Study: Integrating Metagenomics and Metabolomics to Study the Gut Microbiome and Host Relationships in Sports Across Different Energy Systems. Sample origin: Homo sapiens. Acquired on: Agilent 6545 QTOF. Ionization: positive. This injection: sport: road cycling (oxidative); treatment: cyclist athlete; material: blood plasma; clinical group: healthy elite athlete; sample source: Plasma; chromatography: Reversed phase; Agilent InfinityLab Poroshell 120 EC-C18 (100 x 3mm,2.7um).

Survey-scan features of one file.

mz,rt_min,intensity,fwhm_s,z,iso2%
75.946,13.65,1.2e4,133,-,-
510.393,13.68,2.4e4,5,1,-
508.378,13.70,1.0e4,5,1,-
336.327,13.75,1.5e4,7,1,-
325.180,13.75,1.1e4,4,1,-
363.311,13.76,8.0e3,7,1,-
485.290,13.88,1.5e4,6,1,-
340.395,14.05,1.1e4,8,1,-
538.388,14.05,1.0e4,6,1,-
485.292,14.06,1.2e6,5,1,8
133.102,14.06,3.2e5,4,1,1
507.273,14.06,3.2e5,5,1,6
502.318,14.06,2.6e5,4,1,5
523.247,14.06,2.1e5,5,1,10
189.113,14.06,1.8e5,4,1,-
986.600,14.06,1.5e5,4,1,22
149.096,14.06,1.5e5,4,1,-
337.202,14.06,1.5e5,4,1,3
171.102,14.06,1.2e5,4,1,-
991.556,14.06,9.5e4,4,1,22
530.348,14.06,4.8e4,5,1,7
127.076,14.06,4.1e4,4,1,-
153.091,14.06,3.8e4,4,1,-
104.062,14.06,3.3e4,5,-,-
1007.529,14.06,3.1e4,4,1,34
351.181,14.06,2.5e4,5,1,-
111.081,14.06,2.3e4,5,-,-
319.191,14.06,2.3e4,4,1,-
516.333,14.06,2.2e4,6,1,-
105.070,14.06,2.1e4,4,-,-
85.065,14.06,1.8e4,5,-,-
467.281,14.06,1.7e4,5,1,-
147.081,14.06,1.4e4,4,-,-
103.054,14.06,1.4e4,4,-,-
125.096,14.06,1.0e4,4,-,-
586.375,14.06,1.0e4,4,-,-
109.065,14.06,9.2e3,5,-,-
118.086,14.08,1.4e4,59,-,-
223.064,14.11,1.3e4,4,-,-
281.052,14.11,8.9e3,4,-,-
223.064,14.21,1.4e4,4,1,-
281.051,14.21,9.5e3,4,-,-
297.083,14.21,8.3e3,5,1,-
335.295,14.21,8.2e3,6,1,-
352.322,14.23,1.6e4,6,1,-
427.304,14.31,2.0e4,5,1,-
149.023,14.46,4.0e4,6,1,-
398.233,14.46,3.4e4,5,1,-
509.382,14.51,1.1e4,5,1,-
256.264,14.52,1.4e4,4,1,-
98.961,14.54,1.6e4,151,-,-
572.454,14.64,1.5e4,4,1,13
311.164,14.67,2.2e4,5,1,-
310.311,14.69,1.0e4,10,1,-
584.438,14.71,9.2e3,6,1,-
697.527,14.72,1.3e4,12,1,-
787.662,14.72,1.0e4,30,-,-
675.545,14.74,6.7e4,34,1,-
540.411,14.79,1.2e4,5,1,-
313.275,14.80,1.9e4,5,1,-
379.227,14.85,8.3e3,7,1,-
368.426,14.87,9.1e4,7,1,3
496.385,14.87,9.3e3,5,1,-
282.280,14.89,1.6e4,4,1,-
552.404,14.90,2.0e4,6,1,-
269.227,14.90,9.6e3,4,-,-
452.359,14.95,1.1e4,5,1,-
408.333,15.05,8.1e3,5,-,-
313.274,15.08,6.8e4,4,1,-
239.238,15.08,3.5e4,4,1,-
353.267,15.08,2.6e4,4,-,-
257.248,15.08,1.9e4,4,1,-
691.531,15.08,1.5e4,4,1,-
109.101,15.08,1.4e4,6,-,-
95.086,15.08,1.1e4,5,-,-
331.285,15.08,1.0e4,5,-,-
57.070,15.08,9.9e3,4,-,-
123.117,15.08,8.7e3,7,-,-
376.320,15.10,1.5e4,4,1,-
782.571,15.13,3.9e5,96,1,-
808.586,15.13,2.3e5,109,1,-
732.555,15.13,8.0e4,78,1,21
804.553,15.13,6.8e4,9,1,-
756.555,15.13,2.3e4,77,1,-
754.539,15.13,2.1e4,51,1,-
337.168,15.13,1.7e4,4,-,-
816.590,15.13,1.0e4,17,1,-
756.589,15.13,9.0e3,87,-,-
834.602,15.15,5.8e4,110,1,-
830.568,15.15,4.4e4,25,1,-
856.584,15.15,8.9e3,44,1,-
820.527,15.15,8.0e3,25,1,-
336.327,15.20,1.5e4,11,1,-
512.468,15.38,9.5e3,4,1,-
538.484,15.40,1.0e4,5,1,-
732.608,15.41,1.6e4,94,1,-
825.484,15.45,8.2e3,34,-,-
496.422,15.46,8.4e3,5,1,-
371.102,15.51,2.3e4,4,1,22
223.064,15.51,9.8e3,4,-,-
701.561,15.53,2.4e5,25,-,-
731.607,15.53,2.4e4,113,-,-
723.543,15.53,2.1e4,22,1,-
706.586,15.56,1.0e4,50,-,-
844.526,15.56,8.5e3,55,-,-
702.564,15.58,1.0e5,25,-,-
703.577,15.60,5.4e5,46,1,9
371.102,15.60,1.6e4,5,-,-
223.064,15.60,8.6e3,4,-,-
184.074,15.68,4.4e4,104,-,-
758.685,15.79,1.8e4,7,-,-
469.390,15.81,3.6e4,4,1,-
433.369,15.81,8.1e3,5,-,-
321.316,15.88,1.9e4,9,-,-
521.421,15.89,2.1e4,9,1,11
806.572,15.91,5.0e5,59,1,-
828.553,15.91,6.5e4,7,1,-
725.558,15.91,4.8e4,41,1,-
828.607,15.91,8.9e3,11,-,-
759.643,15.93,9.2e4,26,-,-
338.343,15.94,7.1e5,9,1,3
801.554,15.94,1.0e5,9,1,17
406.330,15.94,7.7e4,9,1,4
219.175,15.94,4.1e4,9,1,-
384.348,15.94,1.8e4,9,1,-
339.383,15.94,1.5e4,9,-,-
422.304,15.94,1.3e4,9,1,-
563.429,15.99,1.1e4,4,-,-
696.652,15.99,9.5e3,23,-,-
469.390,16.07,1.1e4,5,1,-
284.295,16.07,8.4e3,5,-,-
774.598,16.09,9.4e3,141,-,-
811.666,16.11,2.2e4,149,1,-
797.589,16.11,9.0e3,46,-,-
758.576,16.12,1.5e6,120,1,-
784.588,16.12,6.3e5,125,1,-
780.554,16.12,4.6e5,6,1,-
810.603,16.12,2.4e5,121,1,-
760.648,16.12,6.9e4,102,-,-
796.527,16.12,5.5e4,37,1,28
832.586,16.12,4.2e4,51,1,-
792.590,16.12,2.2e4,83,1,-
822.542,16.12,1.2e4,33,1,-
797.624,16.12,1.0e4,104,1,-
744.556,16.14,1.4e4,50,-,-
746.603,16.17,1.1e4,208,-,-
281.248,16.24,8.6e3,4,-,-
310.311,16.26,2.4e4,5,1,-
773.591,16.26,1.8e4,118,-,-
813.682,16.26,1.2e4,158,1,-
623.453,16.26,1.2e4,5,2,-
518.369,16.27,1.5e4,4,1,-
381.301,16.27,9.9e3,4,1,-
159.065,16.27,8.9e3,4,-,-
601.440,16.29,1.9e4,5,2,-
419.317,16.31,9.5e3,36,-,-
284.296,16.32,8.3e3,5,-,-
772.588,16.36,3.8e4,101,-,-
579.428,16.36,2.1e4,6,2,-
763.596,16.36,1.1e4,116,-,-
557.414,16.39,1.9e4,5,2,-
787.662,16.41,2.6e4,19,-,-
494.567,16.42,1.5e4,5,1,-
535.401,16.44,1.5e4,6,2,-
513.389,16.49,9.7e3,5,2,-
640.589,16.50,4.0e4,5,1,11
336.327,16.50,1.6e4,5,1,-
647.514,16.52,1.6e4,13,1,10
730.540,16.54,4.2e4,49,1,-
341.305,16.54,8.5e3,5,-,-
666.605,16.55,1.3e4,7,1,-
340.357,16.55,1.0e4,9,1,-
820.620,16.55,8.9e3,116,-,-
761.589,16.57,2.1e5,117,-,-
610.578,16.57,1.2e4,5,1,-
484.343,16.60,1.7e4,4,1,-
759.641,16.62,9.1e4,53,-,-
416.353,16.62,1.9e4,4,1,-
628.195,16.62,1.7e4,4,1,40
371.102,16.62,1.1e4,5,1,-
531.409,16.64,2.2e4,12,-,-
762.593,16.65,5.3e4,116,-,-
366.374,16.67,1.7e4,7,1,-
832.633,16.67,1.1e4,7,1,-
532.412,16.69,8.0e3,13,-,-
628.195,16.70,1.5e4,4,-,-
836.616,16.78,1.8e4,168,-,-
684.204,16.78,9.3e3,41,1,53
700.558,16.80,1.3e4,5,-,-
568.429,16.82,1.3e5,4,1,11
746.571,16.82,1.5e4,103,-,-
656.532,16.85,1.5e4,6,1,-
612.506,16.88,1.6e4,5,1,-
814.626,16.88,1.4e4,144,1,-
850.252,16.90,2.1e4,9,1,74
758.686,16.90,2.0e4,9,-,-
837.620,16.90,9.0e3,147,-,-
568.479,16.92,2.1e4,5,1,-
772.621,16.92,1.1e4,7,-,-
765.545,16.92,9.9e3,29,-,-
